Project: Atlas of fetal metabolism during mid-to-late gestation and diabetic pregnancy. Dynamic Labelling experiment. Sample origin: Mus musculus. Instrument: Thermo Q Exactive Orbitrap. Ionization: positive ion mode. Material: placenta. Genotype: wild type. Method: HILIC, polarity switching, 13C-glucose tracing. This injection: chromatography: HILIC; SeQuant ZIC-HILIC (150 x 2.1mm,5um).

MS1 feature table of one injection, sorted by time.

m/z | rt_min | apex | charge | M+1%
114.1027 | 12.31 | 2.5e4 | - | -
175.1313 | 12.31 | 2.1e4 | - | -
253.0960 | 12.31 | 1.9e4 | - | -
314.1783 | 12.31 | 6.1e3 | - | -
206.0892 | 12.31 | 5.0e3 | - | -
186.1853 | 12.31 | 4.9e3 | - | -
123.9644 | 12.31 | 4.7e3 | - | -
101.0713 | 12.31 | 4.6e3 | - | -
197.1278 | 12.31 | 4.1e3 | - | -
171.1206 | 12.31 | 3.9e3 | - | -
112.0872 | 12.36 | 8.8e4 | - | -
219.0823 | 12.36 | 7.3e4 | - | -
157.1083 | 12.36 | 5.3e4 | - | -
179.0898 | 12.36 | 3.0e4 | - | -
70.0651 | 12.36 | 2.6e4 | - | -
213.0744 | 12.36 | 2.1e4 | - | -
219.1086 | 12.36 | 1.4e4 | - | -
235.0564 | 12.36 | 1.1e4 | - | -
146.1650 | 12.36 | 8.3e3 | - | -
293.9336 | 12.36 | 8.2e3 | - | -
160.9014 | 12.36 | 8.2e3 | - | -
131.1290 | 12.36 | 7.9e3 | - | -
391.0515 | 12.36 | 7.7e3 | - | -
155.0701 | 12.36 | 7.2e3 | - | -
182.1174 | 12.36 | 6.9e3 | - | -
163.0751 | 12.36 | 6.0e3 | - | -
74.0235 | 12.36 | 5.3e3 | - | -
397.9150 | 12.36 | 5.2e3 | - | -
73.0632 | 12.36 | 4.9e3 | - | -
434.0374 | 12.36 | 4.8e3 | - | -
200.1280 | 12.36 | 4.7e3 | - | -
335.9441 | 12.36 | 4.4e3 | - | -
81.0452 | 12.36 | 4.2e3 | - | -
144.6050 | 12.41 | 1.3e4 | - | -
175.1334 | 12.41 | 1.2e4 | - | -
175.1446 | 12.41 | 9.6e3 | - | -
113.1093 | 12.41 | 9.3e3 | - | -
242.9068 | 12.41 | 8.4e3 | - | -
354.2094 | 12.41 | 6.0e3 | - | -
116.1071 | 12.41 | 5.9e3 | - | -
246.9212 | 12.41 | 5.7e3 | - | -
515.9863 | 12.41 | 5.5e3 | - | -
303.9026 | 12.41 | 5.0e3 | - | -
136.0868 | 12.41 | 5.0e3 | - | -
308.2170 | 12.41 | 4.9e3 | - | -
188.1282 | 12.41 | 4.7e3 | - | -
288.1436 | 12.41 | 4.4e3 | - | -
170.0811 | 12.41 | 4.3e3 | - | -
176.9612 | 12.41 | 4.3e3 | - | -
201.1229 | 12.41 | 4.1e3 | - | -
182.0845 | 12.47 | 6.2e3 | - | -
156.1383 | 12.47 | 4.7e3 | - | -
147.0763 | 12.52 | 2.6e4 | - | -
126.0220 | 12.52 | 2.5e4 | - | -
122.0812 | 12.52 | 1.7e4 | - | -
156.9905 | 12.52 | 1.1e4 | - | -
112.0758 | 12.52 | 9.8e3 | - | -
148.0603 | 12.52 | 8.0e3 | - | -
169.1335 | 12.52 | 5.6e3 | - | -
302.9161 | 12.52 | 4.9e3 | - | -
199.0958 | 12.52 | 4.2e3 | - | -
258.1096 | 12.58 | 8.4e4 | - | -
204.1227 | 12.58 | 4.0e4 | - | -
130.0499 | 12.58 | 3.0e4 | - | -
146.1175 | 12.58 | 1.5e4 | - | -
391.9597 | 12.58 | 9.9e3 | - | -
138.0548 | 12.58 | 9.6e3 | - | -
84.0449 | 12.58 | 8.5e3 | - | -
117.9597 | 12.58 | 7.4e3 | - | -
229.1989 | 12.58 | 7.0e3 | - | -
234.1332 | 12.58 | 6.2e3 | - | -
156.1099 | 12.58 | 5.6e3 | - | -
140.0705 | 12.58 | 5.2e3 | - | -
92.0710 | 12.58 | 4.1e3 | - | -
88.0398 | 12.58 | 4.1e3 | - | -
95.0608 | 12.63 | 1.1e5 | - | -
304.0655 | 12.63 | 9.6e4 | - | -
366.0399 | 12.63 | 8.0e4 | - | -
360.0319 | 12.63 | 7.2e4 | - | -
555.1455 | 12.63 | 6.0e4 | - | -
286.0551 | 12.63 | 3.9e4 | - | -
276.0708 | 12.63 | 3.3e4 | - | -
388.0218 | 12.63 | 2.8e4 | - | -
212.0811 | 12.63 | 2.0e4 | - | -
112.1085 | 12.63 | 1.4e4 | - | -
212.1279 | 12.63 | 8.0e3 | - | -
166.1073 | 12.63 | 6.3e3 | - | -
225.1230 | 12.63 | 6.2e3 | - | -
153.0657 | 12.63 | 5.6e3 | - | -
87.0558 | 12.63 | 5.1e3 | - | -
183.1379 | 12.63 | 4.7e3 | - | -
185.1535 | 12.63 | 4.3e3 | - | -
278.2014 | 12.63 | 4.1e3 | - | -
168.1017 | 12.63 | 3.8e3 | - | -
400.2219 | 12.68 | 2.6e4 | - | -
211.1164 | 12.68 | 2.0e4 | - | -
126.1025 | 12.68 | 8.4e3 | - | -
121.1053 | 12.68 | 6.2e3 | - | -
144.1130 | 12.73 | 7.9e4 | - | -
190.1315 | 12.73 | 4.5e4 | - | -
189.1274 | 12.73 | 2.3e4 | - | -
172.1078 | 12.73 | 2.0e4 | - | -
224.1275 | 12.73 | 4.4e3 | - | -
141.0657 | 12.73 | 4.3e3 | - | -
227.0907 | 12.73 | 3.7e3 | - | -
95.0607 | 12.79 | 1.2e5 | - | -
160.1330 | 12.79 | 1.1e5 | - | -
204.1227 | 12.79 | 4.6e4 | - | -
115.9642 | 12.79 | 1.9e4 | - | -
212.1144 | 12.79 | 5.1e3 | - | -
338.8690 | 12.79 | 4.2e3 | - | -
197.1280 | 12.79 | 3.8e3 | - | -
100.0873 | 12.84 | 5.0e3 | - | -
137.1324 | 12.84 | 4.9e3 | - | -
262.1432 | 12.84 | 4.3e3 | - | -
314.3044 | 12.84 | 3.5e3 | - | -
112.1081 | 12.90 | 1.2e4 | - | -
338.9071 | 12.90 | 7.1e3 | - | -
515.9857 | 12.90 | 5.1e3 | - | -
124.0870 | 12.90 | 3.7e3 | - | -
209.1537 | 12.90 | 3.7e3 | - | -
151.0865 | 12.90 | 3.6e3 | - | -
88.0761 | 12.95 | 1.1e5 | - | -
120.1020 | 12.95 | 8.3e4 | - | -
311.9442 | 12.95 | 1.7e4 | - | -
112.1162 | 12.95 | 1.3e4 | - | -
278.9024 | 12.95 | 1.2e4 | - | -
152.0704 | 12.95 | 3.4e3 | - | -
288.1436 | 12.95 | 3.3e3 | - | -
252.1626 | 13.01 | 2.5e4 | 2 | 22
218.9361 | 13.01 | 1.1e4 | - | -
280.9829 | 13.01 | 5.9e3 | - | -
168.1382 | 13.01 | 3.8e3 | - | -
291.1695 | 13.01 | 3.0e3 | - | -
193.0945 | 13.06 | 8.9e4 | 1 | 10
304.8988 | 13.06 | 1.8e4 | - | -
400.8856 | 13.06 | 7.9e3 | - | -
112.0758 | 13.06 | 7.3e3 | - | -
124.9375 | 13.06 | 4.8e3 | - | -
97.0400 | 13.06 | 3.8e3 | - | -
209.0685 | 13.11 | 2.3e4 | - | -
256.9832 | 13.11 | 1.1e4 | - | -
103.1233 | 13.11 | 3.9e3 | - | -
305.8984 | 13.11 | 3.8e3 | - | -
137.0248 | 13.11 | 3.7e3 | - | -
105.0701 | 13.11 | 3.1e3 | - | -
120.0557 | 13.11 | 3.1e3 | - | -
295.9721 | 13.11 | 3.0e3 | - | -
395.9186 | 13.17 | 3.9e3 | - | -
335.9439 | 13.17 | 3.7e3 | - | -
170.1286 | 13.17 | 3.5e3 | - | -
184.9196 | 13.22 | 3.8e3 | - | -
145.0970 | 13.22 | 3.6e3 | - | -
251.9777 | 13.22 | 2.8e3 | - | -
382.8757 | 13.27 | 1.6e4 | - | -
396.9153 | 13.27 | 1.5e4 | - | -
335.1568 | 13.27 | 6.3e3 | - | -
152.1069 | 13.27 | 3.7e3 | - | -
186.1852 | 13.27 | 3.5e3 | - | -
236.0809 | 13.33 | 4.1e3 | - | -
236.9975 | 13.38 | 3.8e3 | - | -
496.8689 | 13.38 | 3.3e3 | - | -
261.1205 | 13.44 | 1.3e4 | - | -
322.9096 | 13.44 | 8.8e3 | - | -
454.8687 | 13.44 | 5.1e3 | - | -
317.9417 | 13.44 | 3.6e3 | - | -
438.8835 | 13.44 | 3.4e3 | - | -
321.9128 | 13.44 | 3.1e3 | - | -
129.0910 | 13.44 | 2.5e3 | - | -
157.1223 | 13.50 | 2.8e3 | - | -
318.9381 | 13.55 | 1.3e4 | - | -
166.0861 | 13.55 | 5.9e3 | - | -
353.9197 | 13.55 | 3.0e3 | - | -
227.2005 | 13.55 | 2.9e3 | - | -
198.0008 | 13.61 | 1.7e4 | - | -
334.9100 | 13.61 | 6.6e3 | - | -
709.9322 | 13.61 | 4.3e3 | - | -
152.1069 | 13.61 | 3.5e3 | - | -
233.1896 | 13.61 | 3.1e3 | - | -
421.1723 | 13.67 | 7.5e3 | - | -
292.0349 | 13.67 | 4.3e3 | - | -
144.1381 | 13.67 | 3.8e3 | - | -
99.0444 | 13.67 | 3.6e3 | - | -
243.1484 | 13.67 | 3.1e3 | - | -
120.0557 | 13.67 | 2.6e3 | - | -
114.1278 | 13.67 | 2.6e3 | - | -
213.0940 | 13.72 | 2.4e4 | - | -
390.8762 | 13.72 | 6.1e3 | - | -
303.9024 | 13.72 | 5.2e3 | - | -
243.9361 | 13.72 | 5.0e3 | - | -
177.1273 | 13.72 | 4.8e3 | - | -
383.8753 | 13.72 | 4.6e3 | - | -
81.0259 | 13.72 | 4.5e3 | - | -
286.2734 | 13.72 | 3.6e3 | - | -
163.0388 | 13.72 | 3.5e3 | - | -
137.0248 | 13.72 | 3.3e3 | - | -
140.9589 | 13.78 | 9.0e3 | - | -
180.9038 | 13.78 | 5.7e3 | - | -
314.3046 | 13.78 | 3.5e3 | - | -
352.9206 | 13.84 | 2.2e4 | - | -
